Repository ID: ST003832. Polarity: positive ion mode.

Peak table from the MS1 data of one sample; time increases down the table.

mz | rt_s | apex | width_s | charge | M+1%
423.092 | 450 | 2.2e5 | 41 | - | -
446.058 | 450 | 1.4e5 | 39 | - | -
786.162 | 450 | 1.3e5 | 15 | - | -
229.154 | 450 | 1.3e5 | 16 | - | -
366.096 | 450 | 1.1e5 | 13 | - | -
150.076 | 450 | 1.1e5 | 24 | - | -
194.113 | 450 | 1.1e5 | 12 | - | -
176.055 | 450 | 7.4e4 | 21 | - | -
598.163 | 450 | 7.3e4 | 10 | - | -
615.173 | 450 | 6.1e4 | 9 | - | -
223.108 | 450 | 5.5e4 | 12 | - | -
184.060 | 450 | 5.5e4 | 33 | - | -
128.071 | 450 | 4.9e4 | 36 | - | -
150.027 | 450 | 4.5e4 | 64 | - | -
193.115 | 450 | 4.1e4 | 10 | - | -
215.066 | 450 | 4.0e4 | 19 | - | -
450.139 | 450 | 3.9e4 | 13 | - | -
272.150 | 450 | 3.5e4 | 15 | - | -
173.081 | 451 | 2.8e5 | 18 | - | -
144.096 | 451 | 2.1e5 | 15 | - | -
233.134 | 451 | 1.3e5 | 12 | - | -
453.173 | 451 | 1.0e5 | 15 | - | -
150.128 | 451 | 9.4e4 | 98 | - | -
450.169 | 451 | 5.8e4 | 12 | - | -
183.078 | 451 | 5.5e4 | 9 | - | -
164.143 | 451 | 5.4e4 | 67 | - | -
786.598 | 451 | 5.0e4 | 16 | - | -
413.108 | 451 | 4.7e4 | 13 | - | -
261.084 | 451 | 4.6e4 | 7 | - | -
412.107 | 451 | 4.6e4 | 13 | - | -
480.115 | 451 | 3.9e4 | 19 | - | -
79.029 | 451 | 3.5e4 | 33 | - | -
469.036 | 453 | 9.4e4 | 53 | - | -
153.066 | 453 | 7.5e4 | 23 | - | -
289.072 | 453 | 7.4e4 | 26 | - | -
163.133 | 453 | 6.2e4 | 204 | - | -
277.199 | 453 | 3.8e4 | 14 | - | -
127.087 | 453 | 3.8e4 | 18 | - | -
318.118 | 453 | 3.5e4 | 14 | - | -
323.108 | 454 | 2.9e5 | 35 | 1 | 15
451.136 | 454 | 1.3e5 | 18 | - | -
136.062 | 454 | 9.0e4 | 87 | - | -
398.142 | 454 | 7.5e4 | 18 | - | -
329.121 | 454 | 6.8e4 | 30 | - | -
171.076 | 456 | 1.5e5 | 16 | - | -
367.049 | 456 | 8.6e4 | 22 | - | -
470.130 | 456 | 8.6e4 | 10 | - | -
301.031 | 456 | 8.0e4 | 26 | - | -
263.061 | 456 | 6.9e4 | 14 | - | -
130.086 | 456 | 5.8e4 | 33 | - | -
218.085 | 456 | 4.7e4 | 20 | - | -
188.092 | 456 | 4.5e4 | 28 | - | -
366.052 | 456 | 3.5e4 | 8 | - | -
136.112 | 457 | 1.2e5 | 103 | - | -
227.055 | 457 | 8.5e4 | 24 | - | -
197.045 | 457 | 8.3e4 | 19 | - | -
147.092 | 457 | 5.2e4 | 41 | - | -
326.084 | 457 | 4.7e4 | 18 | - | -
155.082 | 457 | 3.9e4 | 16 | - | -
485.010 | 457 | 3.4e4 | 11 | - | -
382.134 | 459 | 2.7e5 | 27 | 1 | 18
148.097 | 459 | 1.3e5 | 15 | - | -
322.076 | 459 | 1.2e5 | 24 | - | -
220.094 | 459 | 1.1e5 | 17 | - | -
377.088 | 459 | 8.8e4 | 72 | - | -
344.058 | 459 | 5.5e4 | 33 | - | -
232.093 | 459 | 5.1e4 | 21 | - | -
499.067 | 459 | 4.9e4 | 12 | - | -
328.123 | 459 | 4.7e4 | 14 | - | -
256.175 | 459 | 3.7e4 | 9 | - | -
217.082 | 460 | 4.7e5 | 24 | - | -
308.133 | 460 | 2.4e5 | 24 | 1 | 16
205.191 | 460 | 1.9e5 | 93 | - | -
386.168 | 460 | 1.4e5 | 18 | - | -
216.086 | 460 | 1.3e5 | 26 | - | -
252.009 | 460 | 1.0e5 | 27 | - | -
280.135 | 460 | 9.9e4 | 20 | - | -
275.073 | 460 | 7.4e4 | 38 | - | -
147.088 | 460 | 6.1e4 | 14 | - | -
210.112 | 460 | 5.1e4 | 17 | - | -
270.108 | 460 | 4.7e4 | 9 | - | -
331.137 | 462 | 2.9e5 | 15 | - | -
380.154 | 462 | 7.6e4 | 15 | - | -
492.096 | 462 | 5.8e4 | 18 | - | -
496.145 | 462 | 3.5e4 | 9 | - | -
177.062 | 463 | 2.2e5 | 11 | - | -
351.103 | 463 | 2.1e5 | 17 | - | -
325.123 | 463 | 2.0e5 | 15 | - | -
209.048 | 463 | 1.0e5 | 27 | - | -
279.093 | 463 | 4.6e4 | 38 | - | -
103.955 | 463 | 4.3e4 | 29 | - | -
253.103 | 465 | 2.3e5 | 32 | - | -
204.098 | 465 | 1.5e5 | 21 | - | -
156.074 | 465 | 8.5e4 | 23 | - | -
423.105 | 465 | 5.8e4 | 51 | - | -
281.106 | 465 | 5.1e4 | 32 | - | -
197.029 | 465 | 3.8e4 | 20 | - | -
261.108 | 465 | 3.6e4 | 12 | - | -
327.103 | 466 | 4.7e5 | 26 | 1 | 14
156.066 | 466 | 4.6e4 | 33 | - | -
